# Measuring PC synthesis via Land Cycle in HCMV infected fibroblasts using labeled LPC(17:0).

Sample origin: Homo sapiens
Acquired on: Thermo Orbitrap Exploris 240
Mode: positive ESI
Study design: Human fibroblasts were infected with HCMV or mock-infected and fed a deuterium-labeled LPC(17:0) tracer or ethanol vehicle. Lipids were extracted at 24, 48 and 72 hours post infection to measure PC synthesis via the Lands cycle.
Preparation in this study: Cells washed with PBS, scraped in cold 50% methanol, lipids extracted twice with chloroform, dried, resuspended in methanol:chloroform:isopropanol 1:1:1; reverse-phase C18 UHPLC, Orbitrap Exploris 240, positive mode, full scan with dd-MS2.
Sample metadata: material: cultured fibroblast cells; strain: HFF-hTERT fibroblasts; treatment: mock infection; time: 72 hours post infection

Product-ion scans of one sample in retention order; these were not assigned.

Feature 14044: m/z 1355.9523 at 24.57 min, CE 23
LARGE (> 30 %) at m/z 186.2165 217.5608 222.3329 1280.5046.

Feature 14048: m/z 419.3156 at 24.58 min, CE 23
LARGE (> 30 %) at m/z 58.4450 59.7297 62.2480 62.5306 68.5756 71.5519 90.3616 97.6615 102.3728 109.8124 123.0513 131.7172 155.4872 171.4761 192.8256.

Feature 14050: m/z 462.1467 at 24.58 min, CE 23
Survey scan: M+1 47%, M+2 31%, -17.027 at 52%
LARGE (> 30 %) at m/z 80.9206 114.9003 123.0175 220.2296 417.1004.

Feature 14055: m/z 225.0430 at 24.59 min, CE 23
LARGE (> 30 %) at m/z 225.0429.
MEDIUM (5–30 %) at m/z 164.0072.

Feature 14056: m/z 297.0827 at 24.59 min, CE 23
LARGE (> 30 %) at m/z 65.0343 66.8920 70.0180 107.0559 135.0443 262.9190.

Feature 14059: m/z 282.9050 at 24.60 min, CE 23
LARGE (> 30 %) at m/z 59.6651 61.1709 61.2767 62.8640 66.4125 67.2045 67.6018 68.5205 70.5852 72.0032 83.8493 87.2851 127.2110 132.2332 140.2921 225.5643.

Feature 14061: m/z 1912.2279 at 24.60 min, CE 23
LARGE (> 30 %) at m/z 205.1745 228.1246 233.6365 637.0490 809.9396 1192.4883 1361.2998 1642.7123.

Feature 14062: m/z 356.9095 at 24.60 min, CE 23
LARGE (> 30 %) at m/z 57.9305 106.0710 149.9080 154.0808 175.0990 224.9775 244.7479 268.8767 287.0088 289.0580 308.2939.

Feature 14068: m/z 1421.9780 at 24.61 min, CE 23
LARGE (> 30 %) at m/z 1421.9735.
MEDIUM (5–30 %) at m/z 152.8171 242.1013 918.9409 1133.4751.

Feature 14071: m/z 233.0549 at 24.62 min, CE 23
LARGE (> 30 %) at m/z 202.0656 233.0543.
MEDIUM (5–30 %) at m/z 51.0574 59.9352 64.0841 76.0719 88.9782 97.1364 119.0135 165.8699 196.8316.

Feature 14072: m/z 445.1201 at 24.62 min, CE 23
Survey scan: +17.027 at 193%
LARGE (> 30 %) at m/z 92.0279 178.1028 215.2691 224.8370 357.3350 359.0291.

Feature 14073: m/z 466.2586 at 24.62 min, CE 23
LARGE (> 30 %) at m/z 52.0190 56.0244 131.9871 148.0479 211.1128 222.0075.

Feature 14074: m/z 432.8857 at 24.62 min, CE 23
LARGE (> 30 %) at m/z 64.2557 81.7741 87.8235 107.4071 124.1751.

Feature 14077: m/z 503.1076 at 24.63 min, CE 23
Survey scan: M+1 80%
LARGE (> 30 %) at m/z 149.0449 299.0620 341.0199 359.0282 415.0380.
MEDIUM (5–30 %) at m/z 63.0208 87.0772 167.0553 248.8162 274.8396 281.0511 290.0626 339.2443 342.8867.

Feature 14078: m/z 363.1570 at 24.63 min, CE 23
LARGE (> 30 %) at m/z 363.1564.
MEDIUM (5–30 %) at m/z 54.9409 59.0251 88.9781 103.9778 109.0557 153.8894 170.8491 233.0545 270.9807 318.9294.

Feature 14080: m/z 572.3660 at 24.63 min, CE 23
LARGE (> 30 %) at m/z 85.0960 203.2011 237.1271 307.8174 362.1421 383.1770 452.3059 506.0404.

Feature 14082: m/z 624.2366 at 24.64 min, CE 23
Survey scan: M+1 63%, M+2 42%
LARGE (> 30 %) at m/z 121.0959 150.8066 193.9704 221.0842 239.0959 295.1027.

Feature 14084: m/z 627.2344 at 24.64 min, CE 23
LARGE (> 30 %) at m/z 73.9962 88.9504 88.9785 161.8914 213.2037 472.9137 557.4104.

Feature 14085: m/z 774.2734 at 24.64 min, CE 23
LARGE (> 30 %) at m/z 110.8794 414.3541 468.2018 488.8553 512.2543.

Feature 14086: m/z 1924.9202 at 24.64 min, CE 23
LARGE (> 30 %) at m/z 150.8880 184.0135 479.3502 1046.0089 1261.9447 1493.1783.

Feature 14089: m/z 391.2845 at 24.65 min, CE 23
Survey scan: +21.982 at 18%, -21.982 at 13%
LARGE (> 30 %) at m/z 64.0054 83.0955 90.0428 96.0501 101.9034 103.0515 191.9798 322.3795 327.1768 342.4147.

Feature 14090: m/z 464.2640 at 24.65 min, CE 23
LARGE (> 30 %) at m/z 79.8857 128.0978 228.9339 379.6662 462.1239.

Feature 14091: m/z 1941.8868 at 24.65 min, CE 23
LARGE (> 30 %) at m/z 150.1288 197.2130 227.3077 242.3816 305.9807 306.9774 464.6948.

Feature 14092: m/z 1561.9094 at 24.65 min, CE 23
LARGE (> 30 %) at m/z 230.9732 254.6157 266.1555 806.8648.

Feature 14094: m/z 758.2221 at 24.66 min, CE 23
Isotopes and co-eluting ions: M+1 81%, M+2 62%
LARGE (> 30 %) at m/z 299.0617 355.0705 359.0286 415.0365 429.0888 503.1068.
MEDIUM (5–30 %) at m/z 149.0451 167.0554 221.0838 225.0433 239.0945 281.0508 295.1037 341.0183 475.0009.
SMALL (≤ 5 %) at m/z 109.0077 126.0658 132.0891 169.9786 214.2715 260.8682 365.3198 384.9849 594.2537 677.4195 758.2204.

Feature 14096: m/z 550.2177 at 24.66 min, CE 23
LARGE (> 30 %) at m/z 72.0657 164.9198 287.2368 298.3508.

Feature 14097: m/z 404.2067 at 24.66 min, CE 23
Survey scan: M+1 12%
LARGE (> 30 %) at m/z 50.3837 52.7277 55.3588 57.7153 61.3757 71.0492 72.4891 85.2131 97.5666 98.9939 145.5484 196.3900 205.3961 259.7870.

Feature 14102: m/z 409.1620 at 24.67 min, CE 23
LARGE (> 30 %) at m/z 409.1619.
MEDIUM (5–30 %) at m/z 52.3566 83.1757 138.3262 140.6953 143.7431 182.6103 253.3371 318.7930 354.3893.

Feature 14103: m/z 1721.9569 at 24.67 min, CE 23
LARGE (> 30 %) at m/z 155.3893 166.6775 212.8724 323.2097 957.3291 1053.1276 1062.6727 1104.4402 1131.7297 1469.3680 1721.9391.

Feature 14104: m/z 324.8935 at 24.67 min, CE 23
LARGE (> 30 %) at m/z 52.3906 54.4380 56.9929 90.6382 95.4454 99.3471 108.2636 108.4952 121.1706 131.2249 149.4792 253.3462 301.6767.
